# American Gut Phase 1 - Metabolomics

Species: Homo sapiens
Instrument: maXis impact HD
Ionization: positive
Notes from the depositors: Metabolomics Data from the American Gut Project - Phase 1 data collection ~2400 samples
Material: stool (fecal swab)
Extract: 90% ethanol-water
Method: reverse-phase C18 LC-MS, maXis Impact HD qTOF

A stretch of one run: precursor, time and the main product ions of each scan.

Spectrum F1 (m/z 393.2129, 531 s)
[
393.2108=100
338.2035=6
325.6593=5
135.1180=5
253.1668=5
132.9899=5
245.0092=5
391.3835=4
391.2473=4
145.0522=4
149.0197=4
278.2823=4
346.8247=4
391.1705=4
243.2050=3
268.1779=3
336.2233=3
191.9853=3
313.8456=3
158.9616=3
372.2345=3
]

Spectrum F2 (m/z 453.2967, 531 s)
[
453.2962=100
451.3243=14
187.0382=11
171.0142=11
287.1699=10
187.0185=9
265.1548=9
227.1995=9
207.0525=9
289.2069=8
203.0865=8
451.2384=7
409.7772=7
317.1888=7
435.3228=6
265.1098=6
384.4472=6
205.0463=6
176.9134=5
223.0509=5
370.2308=5
436.2973=5
]

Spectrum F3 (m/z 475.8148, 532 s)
[
475.8110=100
171.0147=71
153.0035=47
473.2870=37
459.2785=34
473.3386=34
227.2015=33
174.0722=30
198.9945=28
434.2888=22
180.9811=20
243.1452=19
288.1791=19
392.7697=19
154.0027=19
435.2845=19
123.1152=17
137.0092=17
161.0622=16
210.9929=16
287.1644=16
415.2574=15
]

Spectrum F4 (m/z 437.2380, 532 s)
[
437.2363=100
98.9842=78
435.2171=17
195.9964=10
180.9968=9
213.0035=9
216.0067=8
180.9759=7
267.1718=7
198.0113=6
277.9473=6
87.0425=6
197.0098=6
197.9829=6
227.2017=6
435.3391=6
90.9766=6
418.2656=6
263.1359=6
321.1433=6
103.0812=5
232.0238=5
]

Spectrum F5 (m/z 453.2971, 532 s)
[
453.2981=100
187.0340=17
309.1793=11
227.1973=11
277.0982=9
228.2092=5
161.0640=5
430.0078=4
133.0869=4
321.1175=4
153.1071=4
207.0549=4
215.0612=4
163.0287=4
122.9098=3
152.0346=3
391.1920=3
296.1685=3
331.6904=3
191.1149=3
451.3163=3
233.1749=3
]

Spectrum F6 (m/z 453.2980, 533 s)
[
453.2964=100
251.0795=17
187.0375=12
287.1724=8
227.1975=8
277.0921=8
265.1523=7
239.1570=6
286.1912=6
321.1160=6
152.0604=5
367.2108=5
137.0094=5
365.1499=5
362.2260=5
233.0636=5
255.7687=5
167.0524=5
273.1501=4
90.0582=4
95.0814=4
240.1097=4
]

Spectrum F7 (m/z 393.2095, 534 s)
[
393.2093=100
203.1201=6
391.1958=6
335.1575=5
377.3211=5
171.0108=5
391.2502=5
321.1444=5
378.3249=5
369.8220=4
163.0320=4
256.1782=4
391.1585=4
299.0655=4
307.8357=3
351.1834=3
352.2859=3
251.1269=3
301.8381=3
176.1445=3
]

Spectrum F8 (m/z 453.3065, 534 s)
[
453.3000=100
451.2098=27
187.0333=22
171.0154=19
277.1013=17
287.1687=16
347.1390=14
436.7715=13
265.1616=11
381.3238=11
161.0615=10
433.2907=10
137.0035=10
197.0197=10
283.2607=10
362.8891=10
280.1726=10
309.1963=9
175.1518=9
333.1498=9
227.2017=9
411.2683=9
]

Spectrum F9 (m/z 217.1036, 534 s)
[
217.1036=100
146.9241=6
173.1210=4
174.9068=4
159.1210=4
176.9082=3
131.9753=3
210.9201=3
192.9127=3
]

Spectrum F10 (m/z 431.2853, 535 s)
[
431.2843=100
415.2551=28
161.0636=24
227.2006=23
287.1757=23
429.3138=20
197.0111=19
207.0526=18
210.9886=17
81.0717=17
167.0686=16
165.0592=14
174.0729=14
180.9800=13
189.0507=12
151.0764=12
214.9803=12
277.0968=12
366.1575=12
196.0795=12
288.2935=12
117.0903=11
]

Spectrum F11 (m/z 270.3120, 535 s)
[
149.0997=100
103.0771=93
265.9246=93
180.9050=67
115.0358=58
158.9621=58
206.8889=58
186.9902=53
87.0420=51
187.0984=51
191.0210=49
176.9684=44
227.9599=44
268.2117=44
212.9209=37
222.9016=37
]

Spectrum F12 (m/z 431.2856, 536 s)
[
431.2867=100
415.2524=32
167.0699=26
429.3162=19
98.9782=18
198.9902=17
251.0821=16
429.2886=16
214.9853=13
227.1995=13
165.0567=12
197.0127=12
207.1030=11
139.0453=10
196.0858=10
135.0779=10
83.0892=9
139.0769=9
277.0926=9
228.9956=9
179.0818=8
309.6688=8
]

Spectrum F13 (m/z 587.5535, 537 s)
[
587.5501=100
123.1138=13
585.4677=13
568.4524=12
586.0517=12
115.0744=11
585.3777=10
273.1592=9
175.1473=9
445.2251=9
150.0759=8
195.0842=8
283.0290=8
354.2059=8
218.1285=8
228.9844=8
113.1084=8
435.3831=8
123.0417=7
431.3594=7
210.9742=7
367.3491=7
]

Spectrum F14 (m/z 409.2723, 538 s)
[
409.2717=100
227.1981=25
407.1837=18
385.2605=14
354.1553=10
407.1361=10
174.0736=10
218.0985=10
349.1959=10
98.9846=9
303.1024=9
228.2031=9
251.0765=9
265.1578=9
272.1475=8
287.1776=8
300.0432=8
75.0272=8
322.1227=8
337.2659=8
181.0511=8
161.0984=7
]

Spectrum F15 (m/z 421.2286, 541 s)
[
421.2340=100
321.1450=14
419.2703=8
133.0833=7
190.9632=7
170.9038=6
359.2932=6
388.7351=6
347.8750=5
411.8125=5
262.2307=5
363.1609=5
179.0809=5
322.1435=5
408.8307=5
161.1285=5
231.1062=5
359.0188=5
198.0589=5
203.0413=5
255.2340=4
274.1943=4
]

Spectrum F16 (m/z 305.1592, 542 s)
[
305.1566=100
283.1714=6
293.2169=4
238.9154=4
91.0543=4
278.9843=4
220.9108=4
178.8478=3
192.9116=3
174.8980=3
252.1618=2
228.9601=2
303.2206=2
85.1007=2
198.9327=2
259.9354=2
154.9442=2
284.1282=2
279.0419=2
289.1530=2
113.0595=2
159.1169=2
]

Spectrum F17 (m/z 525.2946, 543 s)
[
525.2893=100
522.5950=65
81.0735=16
523.6075=16
509.4163=12
508.4373=11
522.3184=11
270.3160=10
443.8118=10
187.0337=10
273.1528=9
374.1242=9
453.2319=9
513.8484=9
85.0982=9
523.5131=9
516.6693=8
227.0473=8
266.2111=8
131.0728=8
270.9814=8
286.2633=8
]

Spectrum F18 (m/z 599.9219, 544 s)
[
227.2002=100
255.2317=74
559.3493=43
599.9200=43
213.0050=41
117.0915=35
180.9807=34
578.3993=33
435.2925=31
229.0017=30
133.0881=29
194.9932=27
89.0578=27
531.3654=27
597.9489=27
178.9997=25
322.2160=25
195.9963=24
528.6115=22
532.3501=21
588.2564=20
193.0982=20
]

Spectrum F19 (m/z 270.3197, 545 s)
[
192.9147=100
254.2202=100
234.0505=91
121.0898=89
99.1165=77
114.9177=77
230.2406=74
266.1800=74
106.0682=71
212.9184=71
159.1133=66
222.9067=60
204.8907=57
253.1316=54
262.9243=54
107.0874=51
172.1006=51
188.8755=51
221.9055=51
205.8981=49
]

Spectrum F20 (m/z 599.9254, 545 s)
[
599.9263=100
255.2322=95
227.2015=77
194.9960=51
229.0033=51
117.0903=48
559.3533=40
213.0072=29
197.0106=29
597.4467=26
561.3622=24
87.0463=24
287.1757=22
81.0323=22
531.3473=22
491.3229=22
109.1043=20
211.9915=20
227.1389=20
101.0544=19
244.9947=19
435.2923=19
]

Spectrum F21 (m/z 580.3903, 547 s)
[
580.3906=100
578.3983=42
215.1427=28
509.3011=26
325.0761=25
227.2005=21
117.0936=20
291.2129=18
577.3815=17
255.2269=15
240.9836=14
309.0865=14
282.2827=14
351.2280=14
338.2656=13
87.0424=12
212.9562=12
245.1635=12
535.5374=12
233.1732=11
296.2477=11
341.0885=11
]

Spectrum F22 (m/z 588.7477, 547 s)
[
233.1772=100
587.0643=87
252.1429=83
154.1212=82
586.1897=80
117.0912=76
227.1956=76
537.5537=73
280.1635=72
318.1929=72
172.8032=63
292.2180=63
118.0989=58
307.1472=58
310.1893=56
475.1996=56
567.3624=56
255.2266=55
281.1876=55
186.1264=51
228.9800=51
230.0372=49
]

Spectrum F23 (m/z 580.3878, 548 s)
[
580.3882=100
577.3901=34
117.0916=30
186.1239=18
244.1709=13
578.3495=12
282.2784=11
577.8987=10
233.1699=9
255.2422=9
296.2615=9
561.3787=9
418.8342=8
215.1506=8
99.0795=8
224.9913=8
520.7529=8
87.0451=8
161.1332=8
175.1402=8
258.9939=8
577.9367=8
]

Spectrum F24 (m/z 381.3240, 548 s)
[
363.3210=100
365.2989=72
379.1885=58
347.2820=56
210.7867=52
185.0488=50
231.0930=49
203.1261=48
228.1325=48
266.1590=44
87.0451=41
234.9899=37
306.1468=37
127.0318=36
110.9897=35
123.0428=35
321.3269=35
353.2094=35
168.0069=31
343.2378=26
170.1552=24
218.0669=23
]

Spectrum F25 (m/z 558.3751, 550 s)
[
558.3690=100
555.3513=68
555.8812=58
531.3531=34
556.4125=34
341.1450=32
383.3206=29
278.1533=28
175.0746=26
207.0587=25
312.2935=25
255.2358=24
556.3616=24
201.7989=23
311.2933=23
203.1312=22
389.2588=22
216.9066=21
456.2870=21
395.2513=20
231.1497=20
555.3094=20
]

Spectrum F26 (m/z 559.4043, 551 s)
[
559.4030=100
531.3545=24
311.2915=16
175.1311=15
233.0713=15
375.2355=14
87.0439=14
231.9643=12
255.2386=12
556.3863=12
491.3156=11
509.3177=11
277.0973=11
357.2870=11
77.0350=10
243.0244=10
396.0468=10
160.9375=9
200.9997=9
515.8804=9
541.2476=9
405.2991=9
]

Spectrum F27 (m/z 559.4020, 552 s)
[
559.4004=100
277.0934=26
87.0434=20
311.2942=14
556.3914=13
557.3914=13
360.2831=12
227.2014=12
363.1200=11
212.1077=10
153.0603=10
539.4460=10
233.0702=10
283.0293=10
312.3004=10
475.4086=10
515.3145=10
169.1938=10
133.0900=9
174.0674=9
140.9789=9
458.2516=9
]

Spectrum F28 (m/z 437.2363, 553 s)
[
98.9840=100
437.2352=81
116.9970=11
435.2104=5
87.0441=4
]

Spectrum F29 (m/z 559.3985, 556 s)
[
311.2924=100
233.0707=97
556.4434=92
556.5355=85
556.3691=77
484.3294=75
548.9622=72
169.0977=66
174.1414=64
80.0544=61
259.0763=59
549.3671=59
129.0879=56
135.1275=56
182.9524=56
539.9929=54
207.1015=52
452.2985=52
89.0593=51
99.1084=51
203.1147=51
304.9929=51
]

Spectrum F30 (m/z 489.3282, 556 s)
[
489.3295=100
487.3606=49
487.3011=30
391.0764=13
257.1398=12
131.0847=12
140.0685=10
445.3099=10
255.2337=10
301.6816=10
188.1139=9
339.2094=9
366.1834=9
429.1520=9
277.0934=9
309.1882=9
316.1681=9
124.1168=8
163.0286=8
423.2960=8
427.3222=8
351.9255=8
]

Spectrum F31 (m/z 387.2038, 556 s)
[
387.1991=100
385.2551=27
371.2188=16
131.0015=10
232.9944=7
239.9491=7
341.1931=7
233.1405=7
90.0601=6
129.0546=6
255.1558=6
220.9126=6
358.2015=6
339.3405=6
339.8511=6
284.9336=5
329.1999=5
133.0927=5
261.0470=5
373.8528=5
137.0641=5
344.2201=5
]

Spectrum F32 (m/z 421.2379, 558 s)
[
421.2346=100
321.1401=18
419.2676=7
101.0030=6
232.1333=6
227.1944=6
195.1225=6
251.1270=6
227.0241=5
331.1855=5
385.3925=5
405.3223=5
80.9493=5
357.9107=5
142.9338=4
146.9834=4
402.2569=4
404.3399=4
385.4466=4
407.3283=4
419.4309=4
203.0467=4
]

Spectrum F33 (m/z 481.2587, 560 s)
[
481.2618=100
479.3255=10
466.3922=9
283.1719=7
461.9883=5
223.1028=5
438.8962=5
311.1485=5
452.0455=5
473.3659=4
346.6595=4
117.0863=4
470.3155=4
243.2910=4
226.2627=4
228.2612=4
104.1071=4
227.2051=4
479.3892=4
339.2126=4
345.2387=4
426.2758=4
]

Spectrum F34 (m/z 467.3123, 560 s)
[
467.3138=100
451.3632=22
89.0598=21
301.1858=20
177.1105=20
421.3537=19
174.0732=17
367.2313=15
447.3111=14
447.4259=14
140.9677=11
405.9073=11
423.8579=11
196.0846=10
277.0952=10
218.1024=10
265.1577=10
161.0629=10
258.1443=10
324.0380=9
252.9908=9
85.1015=9
]

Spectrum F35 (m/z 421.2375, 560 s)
[
421.2336=100
321.1444=10
221.0513=9
146.9803=7
400.8348=7
419.2852=7
195.1185=7
400.8997=6
171.1404=6
153.0657=5
219.2142=5
279.1202=5
360.1772=5
375.2440=5
361.7943=5
372.8789=5
398.1619=5
409.2923=5
189.0186=5
280.1267=5
125.0991=4
417.8101=4
]

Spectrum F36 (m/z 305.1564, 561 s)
[
305.1566=100
212.2432=5
303.1699=4
303.1438=4
173.1400=3
277.0745=3
284.1946=3
280.9056=3
84.9602=3
270.1776=3
220.9008=2
242.1562=2
131.0387=2
257.1066=2
236.7276=2
286.9687=2
218.0734=2
225.9309=2
267.2083=2
235.0131=2
174.9837=2
266.9771=2
]

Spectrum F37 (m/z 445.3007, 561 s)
[
445.3037=100
443.3321=72
161.0656=21
174.0820=17
277.0941=14
97.1029=14
399.2405=13
251.0783=13
337.2120=12
335.0266=12
390.2575=12
278.0992=11
309.1833=11
401.2556=11
429.3346=11
227.0750=11
422.8115=11
354.2215=10
423.7892=10
429.0674=10
100.1209=10
163.0225=10
]

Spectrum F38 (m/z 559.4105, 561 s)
[
311.2964=100
556.3884=83
537.3878=79
117.0924=76
277.0965=68
305.1319=67
351.7246=65
541.2647=65
493.3635=63
186.1287=59
557.4037=56
171.0158=55
251.0829=55
519.3240=53
135.0845=52
519.0867=52
531.3538=52
515.3337=51
382.0566=49
275.1637=48
155.1417=47
189.0693=47
]

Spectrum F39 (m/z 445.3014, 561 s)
[
445.3002=100
443.3314=42
399.2397=8
159.0721=7
303.1830=7
255.2297=7
323.1970=6
409.1824=6
353.8580=6
266.1614=6
269.9130=6
287.0751=6
397.1728=6
443.1313=6
175.1342=5
287.1614=5
161.0643=5
227.2011=5
213.1582=5
384.2952=5
89.0510=5
402.3772=4
]

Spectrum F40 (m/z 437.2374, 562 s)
[
437.2339=100
98.9846=94
239.1511=6
435.2122=6
267.1713=5
421.3565=4
116.9944=4
]

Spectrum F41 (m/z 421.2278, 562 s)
[
421.2323=100
419.2776=11
146.9846=10
419.0965=9
228.0476=9
133.0795=8
400.2799=7
157.0191=6
108.0419=6
367.0110=6
196.1286=6
205.1088=5
177.1181=5
266.1823=5
293.1017=5
259.9708=4
281.2937=4
358.2078=4
405.3158=4
131.0925=4
221.0557=4
414.9863=4
]

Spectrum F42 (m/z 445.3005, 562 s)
[
445.2972=100
443.3322=49
399.2340=22
227.2019=18
152.0647=16
409.1755=14
177.1105=12
207.0565=12
277.0974=11
419.4005=11
133.0847=10
144.9097=10
342.2345=9
251.0844=9
437.1980=9
233.0723=9
301.2081=8
83.0486=8
189.0432=8
188.9476=8
402.2709=8
406.2843=8
]

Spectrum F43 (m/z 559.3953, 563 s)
[
559.3961=100
87.0453=47
491.3237=26
557.3763=19
541.2592=19
538.5047=17
556.5089=17
531.3755=16
542.0090=14
311.2929=14
556.3769=14
506.2590=12
457.2852=12
157.0899=11
151.0829=11
436.7108=11
114.9461=11
229.9846=11
393.0940=11
495.3859=11
147.0996=10
417.2701=10
]

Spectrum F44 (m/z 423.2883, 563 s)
[
421.2368=100
423.2922=38
195.1237=20
421.1578=16
421.3412=15
409.1789=12
255.0163=11
420.0841=9
321.1281=8
405.3153=8
187.0279=7
251.1566=7
279.1714=7
113.1288=6
368.2828=6
376.0112=6
380.3095=6
407.3251=6
227.2093=6
318.1914=6
381.3392=6
145.0124=6
]

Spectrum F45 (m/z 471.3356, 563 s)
[
468.5430=100
153.0125=80
85.0999=67
154.9861=65
179.0089=65
289.1310=65
437.3613=65
469.2706=65
459.2816=63
391.3065=61
244.0903=54
469.0405=54
469.4450=52
437.2050=50
460.5395=50
468.3516=50
376.7924=48
397.1477=48
173.0058=44
192.9601=44
247.2339=44
453.3287=44
]

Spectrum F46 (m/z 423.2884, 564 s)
[
421.2316=100
423.2867=67
321.1420=20
146.9763=16
174.0748=15
227.2032=15
218.0997=14
399.7827=13
221.0452=12
365.1494=12
347.1320=11
363.2129=11
369.3568=11
374.8116=11
289.0063=10
393.2087=9
101.0599=9
237.1094=9
251.0890=9
409.1805=9
226.1697=9
256.9367=9
]

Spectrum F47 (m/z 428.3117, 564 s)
[
133.0828=100
391.2861=93
165.0862=79
196.9514=76
349.2610=76
412.0541=76
95.0883=74
368.8011=71
409.2823=71
411.1631=71
330.2527=64
385.3618=64
405.3152=62
79.0547=60
213.0827=60
132.0999=57
167.0676=57
191.0544=55
252.9993=55
409.3214=55
410.7805=55
247.0071=52
]

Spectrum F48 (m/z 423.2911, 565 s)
[
421.2343=100
423.2905=71
321.1462=22
221.0522=13
223.1177=12
322.1412=12
421.1905=12
123.1154=9
195.1203=9
327.1871=9
167.0622=9
368.2952=9
233.1812=8
421.1073=8
168.1284=8
283.2039=8
365.1937=7
371.1910=7
149.0463=7
261.1016=7
139.1077=7
174.0689=7
]

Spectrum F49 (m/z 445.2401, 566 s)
[
445.2407=100
443.3344=57
399.2476=21
83.0876=20
443.2974=19
201.1255=17
443.2469=15
356.1021=12
372.2247=12
117.0922=11
265.1722=11
375.2014=11
149.0524=10
247.1775=10
441.1489=10
151.0195=9
123.0450=9
193.0876=8
242.0520=8
411.6527=8
126.0549=8
385.3582=8
]

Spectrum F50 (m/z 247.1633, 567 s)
[
124.0864=100
247.1664=20
125.0894=18
]

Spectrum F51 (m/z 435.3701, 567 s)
[
98.9842=100
116.9942=17
229.0015=10
433.3041=10
267.1680=9
133.0871=5
416.2578=5
178.9941=5
321.1484=5
281.1056=4
214.9846=4
]

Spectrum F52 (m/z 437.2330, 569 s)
[
437.2363=100
98.9838=58
321.1433=8
239.1452=5
435.2253=5
434.8221=5
417.1368=4
98.9417=4
195.9497=4
242.2850=4
382.0999=3
123.1189=3
247.1404=3
215.0107=3
146.9756=3
229.0431=3
336.0555=3
208.9223=3
186.2164=3
405.6744=3
408.3307=3
87.0440=2
]

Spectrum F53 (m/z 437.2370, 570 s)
[
437.2367=100
98.9834=37
225.0413=7
435.2068=6
116.9957=3
321.1460=3
403.2520=3
175.1528=2
226.0442=2
410.0374=2
379.9449=2
415.9846=2
423.3038=2
435.1465=2
415.6826=2
240.1417=2
418.3021=2
133.0571=2
196.9990=2
113.1293=2
87.0390=2
107.9671=2
]

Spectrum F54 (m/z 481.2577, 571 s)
[
481.2598=100
479.3275=10
289.1510=6
359.2566=5
358.2520=4
280.8117=4
335.1812=4
254.2441=4
138.8427=4
294.2116=4
327.2101=4
227.1198=3
353.3098=3
282.2854=3
460.7957=3
456.0440=3
151.1492=3
257.1597=3
151.0476=3
211.1353=3
479.1972=3
221.8460=3
]

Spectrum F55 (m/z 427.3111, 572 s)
[
85.1003=100
133.0528=79
400.9771=66
156.9938=59
397.6920=52
425.2325=52
336.3368=51
366.1833=51
195.0097=49
401.0446=48
165.0883=46
201.0081=44
385.7537=43
115.0696=41
149.1292=38
311.3040=36
230.2140=34
425.3920=34
99.0394=33
223.0671=33
265.1597=33
403.2105=33
]

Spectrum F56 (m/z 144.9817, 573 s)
[
121.9647=100
144.9846=88
131.9608=21
120.0159=15
84.9609=5
]

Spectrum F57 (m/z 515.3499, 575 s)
[
494.8781=100
494.3609=95
512.4260=76
231.0226=72
512.4987=69
403.2452=62
211.0024=60
512.5336=60
283.2619=57
309.0252=55
275.1747=53
513.3411=53
429.2361=52
433.8161=52
180.1001=50
261.2546=50
85.1036=47
188.9568=47
347.7347=47
125.1392=45
212.0970=45
343.2352=45
]

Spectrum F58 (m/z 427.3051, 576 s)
[
427.3040=100
164.0315=8
149.0459=8
313.1545=7
167.0502=6
233.1428=6
101.0576=5
425.2256=5
188.9058=5
425.3636=5
425.3244=5
345.4012=4
425.3895=4
267.1037=4
175.1480=4
293.0091=4
107.0888=4
277.0933=3
166.1031=3
182.0730=3
271.1420=3
]

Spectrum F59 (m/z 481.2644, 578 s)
[
481.2635=100
479.2513=7
292.2082=4
89.0590=4
479.3235=3
207.0909=3
465.3665=3
325.6892=3
347.2060=3
190.1772=2
311.3010=2
461.2862=2
479.5433=2
280.0534=2
417.0325=2
221.0417=2
227.2056=2
391.2379=2
299.0366=2
310.8252=2
478.4063=2
170.0375=2
]

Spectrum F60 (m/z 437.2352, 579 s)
[
437.2360=100
98.9849=26
435.2103=10
321.1382=7
369.1581=3
115.0711=3
87.0450=3
321.0969=2
81.0667=2
321.0038=2
414.1909=2
331.1312=2
377.2650=2
384.1992=2
417.2561=2
435.3042=2
236.9940=2
314.3120=2
381.2777=2
435.3549=2
227.0563=2
373.1468=2
]
